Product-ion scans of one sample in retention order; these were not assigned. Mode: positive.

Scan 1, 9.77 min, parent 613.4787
1) mass=613.478;height=100.0
2) mass=333.243;height=28.7
3) mass=611.540;height=12.3
4) mass=311.250;height=11.0
5) mass=334.234;height=10.8
6) mass=411.364;height=10.5
7) mass=237.183;height=10.3
8) mass=611.452;height=10.3
9) mass=140.066;height=9.5
10) mass=227.054;height=9.5
11) mass=219.129;height=8.6
12) mass=335.263;height=8.6
13) mass=569.373;height=8.6
14) mass=569.398;height=8.3
15) mass=157.123;height=7.7
16) mass=355.271;height=7.7
17) mass=412.381;height=7.7
18) mass=293.238;height=7.4
19) mass=143.112;height=7.2
20) mass=259.156;height=6.6
21) mass=319.230;height=6.5
22) mass=325.204;height=6.3

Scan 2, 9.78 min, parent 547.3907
1) mass=305.137;height=100.0
2) mass=193.013;height=34.4
3) mass=323.148;height=31.8
4) mass=305.102;height=21.3
5) mass=306.141;height=19.9
6) mass=113.130;height=10.3
7) mass=435.282;height=8.6
8) mass=324.149;height=8.4
9) mass=547.395;height=6.0
10) mass=194.010;height=5.0
11) mass=306.084;height=4.4
12) mass=165.014;height=4.1

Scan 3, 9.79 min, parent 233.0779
1) mass=233.075;height=100.0
2) mass=174.107;height=15.8

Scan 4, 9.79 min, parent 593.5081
1) mass=593.506;height=100.0
2) mass=591.486;height=14.6
3) mass=295.266;height=12.1
4) mass=590.481;height=10.6
5) mass=591.415;height=10.0
6) mass=115.088;height=7.2
7) mass=590.449;height=7.1
8) mass=352.267;height=6.8
9) mass=187.014;height=6.7
10) mass=251.119;height=6.5
11) mass=184.107;height=6.3
12) mass=294.235;height=6.2
13) mass=334.235;height=5.7
14) mass=435.116;height=5.2
15) mass=164.082;height=5.1
16) mass=328.168;height=5.1
17) mass=338.269;height=5.1
18) mass=335.253;height=4.9
19) mass=295.175;height=4.9
20) mass=310.253;height=4.9
21) mass=237.217;height=4.8
22) mass=337.265;height=4.2

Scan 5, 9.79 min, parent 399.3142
1) mass=163.076;height=100.0
2) mass=337.094;height=90.6
3) mass=397.007;height=67.9
4) mass=390.909;height=28.3

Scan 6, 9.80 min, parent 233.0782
1) mass=233.079;height=100.0
2) mass=188.114;height=5.9

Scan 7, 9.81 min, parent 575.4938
1) mass=337.107;height=100.0
2) mass=312.283;height=77.0
3) mass=296.261;height=57.1
4) mass=499.445;height=49.6
5) mass=262.107;height=45.1
6) mass=109.097;height=44.7
7) mass=557.507;height=41.6
8) mass=365.129;height=41.2
9) mass=313.295;height=40.3
10) mass=294.275;height=36.3
11) mass=241.137;height=32.3
12) mass=299.180;height=32.3
13) mass=133.106;height=31.9
14) mass=265.112;height=31.4
15) mass=167.135;height=31.0
16) mass=145.110;height=29.7
17) mass=366.147;height=28.3
18) mass=403.345;height=27.4
19) mass=163.155;height=26.1
20) mass=406.379;height=26.1
21) mass=208.109;height=25.2
22) mass=572.496;height=24.8

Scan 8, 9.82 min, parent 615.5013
1) mass=615.497;height=100.0
2) mass=613.477;height=28.9
3) mass=283.260;height=12.2
4) mass=412.333;height=10.6
5) mass=411.358;height=10.1
6) mass=321.247;height=6.8
7) mass=412.364;height=6.6
8) mass=367.176;height=4.7
9) mass=373.287;height=4.5
10) mass=337.162;height=4.4
11) mass=309.283;height=4.3
12) mass=325.196;height=4.2
13) mass=263.234;height=4.1
14) mass=334.226;height=4.0
15) mass=335.280;height=4.0
16) mass=321.294;height=3.8
17) mass=321.186;height=3.5
18) mass=265.109;height=3.4
19) mass=326.181;height=3.4
20) mass=333.197;height=3.4
21) mass=316.230;height=3.3
22) mass=336.315;height=3.2

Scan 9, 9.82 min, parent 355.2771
1) mass=355.277;height=100.0
2) mass=119.083;height=12.7

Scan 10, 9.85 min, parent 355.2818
1) mass=355.282;height=100.0
2) mass=101.062;height=10.9
3) mass=287.137;height=7.7
4) mass=353.320;height=6.4

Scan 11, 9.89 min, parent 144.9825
1) mass=121.970;height=100.0
2) mass=103.960;height=23.0
3) mass=131.967;height=13.5
4) mass=121.947;height=9.5
5) mass=103.946;height=8.0

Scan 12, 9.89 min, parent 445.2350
1) mass=445.241;height=100.0
2) mass=443.332;height=22.9
3) mass=371.165;height=19.9
4) mass=443.300;height=19.6
5) mass=287.099;height=15.5
6) mass=277.227;height=14.4
7) mass=333.117;height=13.5
8) mass=231.006;height=13.3
9) mass=159.025;height=11.3
10) mass=315.085;height=11.0
11) mass=177.015;height=10.5
12) mass=389.179;height=10.2
13) mass=233.071;height=9.7
14) mass=399.237;height=9.1
15) mass=184.134;height=8.6
16) mass=358.361;height=8.0
17) mass=392.762;height=7.2
18) mass=443.468;height=7.2
19) mass=260.015;height=6.6
20) mass=326.701;height=4.1
21) mass=302.142;height=3.9
22) mass=443.234;height=3.3

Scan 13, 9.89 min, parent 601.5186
1) mass=601.518;height=100.0
2) mass=365.136;height=23.2
3) mass=583.499;height=9.9
4) mass=185.131;height=8.8
5) mass=204.180;height=8.6
6) mass=320.207;height=8.3
7) mass=261.074;height=7.8
8) mass=261.115;height=7.7
9) mass=599.469;height=7.4
10) mass=283.233;height=7.0
11) mass=309.266;height=6.4
12) mass=177.161;height=6.1
13) mass=311.201;height=6.1
14) mass=427.370;height=6.1
15) mass=364.796;height=6.0
16) mass=366.127;height=6.0
17) mass=230.189;height=5.8
18) mass=294.298;height=5.8
19) mass=517.489;height=5.7
20) mass=201.167;height=5.6
21) mass=233.093;height=5.6
22) mass=323.305;height=5.6

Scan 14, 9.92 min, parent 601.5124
1) mass=601.514;height=100.0
2) mass=365.134;height=90.6
3) mass=325.213;height=28.2
4) mass=365.099;height=27.0
5) mass=261.109;height=19.3
6) mass=317.206;height=17.2
7) mass=361.302;height=12.5
8) mass=261.153;height=12.0
9) mass=316.269;height=12.0
10) mass=337.097;height=12.0
11) mass=365.267;height=11.5
12) mass=389.237;height=10.6
13) mass=345.298;height=10.4
14) mass=599.500;height=10.3
15) mass=361.266;height=10.1
16) mass=434.285;height=10.1
17) mass=247.213;height=9.9
18) mass=107.967;height=9.7
19) mass=249.151;height=9.4
20) mass=351.314;height=8.7
21) mass=200.152;height=8.5
22) mass=176.148;height=8.3

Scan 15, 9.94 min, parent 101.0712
1) mass=101.071;height=100.0
2) mass=100.116;height=13.6
3) mass=101.101;height=8.8
4) mass=101.237;height=3.5

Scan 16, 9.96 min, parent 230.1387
1) mass=230.137;height=100.0
2) mass=197.011;height=12.7
3) mass=162.007;height=8.6
4) mass=210.914;height=8.4
5) mass=103.050;height=8.0
6) mass=222.908;height=7.2
7) mass=116.005;height=7.0
8) mass=224.945;height=6.4
9) mass=215.021;height=6.3
10) mass=147.047;height=5.3
11) mass=214.999;height=5.3
12) mass=120.963;height=5.2
13) mass=222.942;height=5.2
14) mass=160.941;height=5.1
15) mass=174.898;height=5.1
16) mass=208.915;height=5.1
17) mass=224.910;height=4.3
18) mass=111.905;height=3.5
19) mass=124.083;height=3.1
20) mass=184.820;height=2.6
21) mass=150.935;height=2.2
22) mass=117.950;height=1.5

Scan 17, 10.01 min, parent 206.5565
1) mass=105.035;height=100.0
2) mass=84.961;height=34.8
3) mass=162.009;height=33.2
4) mass=125.989;height=32.7
5) mass=144.001;height=26.2
6) mass=183.038;height=14.1
7) mass=106.038;height=12.5
8) mass=202.961;height=12.1
9) mass=143.984;height=11.4
10) mass=164.015;height=10.2
11) mass=74.936;height=9.7
12) mass=150.994;height=9.7
13) mass=182.990;height=9.5
14) mass=143.969;height=6.0
15) mass=187.135;height=4.2

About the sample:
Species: Homo sapiens
MS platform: maXis
Study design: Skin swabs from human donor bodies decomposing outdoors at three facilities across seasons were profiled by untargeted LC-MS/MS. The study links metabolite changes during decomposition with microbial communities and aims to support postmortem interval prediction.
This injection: extract: 80% methanol; clinical group: deceased; method: reverse phase C18, positive ESI, maXis II; material: skin swab; treatment: decomposition of donor body outdoors
Study: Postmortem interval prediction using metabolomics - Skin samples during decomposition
